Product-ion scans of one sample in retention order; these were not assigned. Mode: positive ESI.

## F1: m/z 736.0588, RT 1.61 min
115.0390 (16), 622.0281 (12), 623.0469 (5), 644.0094 (100), 645.0081 (12), 646.0068 (5)

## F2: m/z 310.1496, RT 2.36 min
86.9927 (6), 100.0247 (31), 101.0282 (5), 105.0032 (7), 106.0041 (4), 146.0292 (100), 147.0377 (5), 148.0269 (5), 174.9004 (4), 250.9477 (4), 260.9349 (5), 310.1494 (51)

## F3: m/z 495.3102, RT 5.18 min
120.9688 (16), 396.1611 (5), 397.2764 (7), 429.2331 (10), 447.2430 (13), 453.2623 (8), 465.2534 (10), 466.2592 (7), 483.2591 (6), 495.3079 (100)

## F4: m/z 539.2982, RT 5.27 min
495.3081 (7), 496.3081 (5), 539.2988 (100)

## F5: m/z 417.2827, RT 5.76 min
91.0568 (1), 107.0882 (1), 119.0880 (12), 120.0910 (1), 135.0822 (2), 417.2837 (100)

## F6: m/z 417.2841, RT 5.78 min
91.0565 (1), 107.0879 (3), 117.0705 (1), 119.0882 (25), 120.0921 (2), 129.0585 (1), 133.0676 (1), 135.0844 (3), 417.2839 (100)

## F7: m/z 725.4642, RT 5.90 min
644.0157 (5), 725.4669 (100)

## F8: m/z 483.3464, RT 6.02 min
121.1027 (3), 123.0416 (2), 131.0037 (2), 135.1193 (2), 431.2430 (4), 435.2480 (7), 437.2643 (29), 438.2718 (9), 439.2619 (2), 483.3451 (100)

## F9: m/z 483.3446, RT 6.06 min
179.1064 (5), 332.8173 (5), 435.2487 (11), 437.2645 (23), 438.2638 (7), 483.3456 (100)

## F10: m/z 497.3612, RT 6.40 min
109.1041 (3), 165.1293 (2), 175.1535 (2), 191.1810 (3), 439.3641 (3), 457.3622 (4), 495.3122 (13), 497.3616 (100)

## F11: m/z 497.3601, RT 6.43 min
135.1204 (6), 189.1657 (4), 495.3035 (14), 497.3607 (100)

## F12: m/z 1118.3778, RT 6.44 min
497.3610 (33), 498.3625 (15), 499.3824 (2), 515.3817 (3), 644.0098 (100), 644.9641 (3), 645.0139 (6)

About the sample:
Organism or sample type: Mus musculus
Instrument: maXis
Run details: time: day 9 of C21; genotype: TH-Cre; material: feces; treatment: activating DREADD virus with C21
Keywords: mouse, enteric nervous system
MassIVE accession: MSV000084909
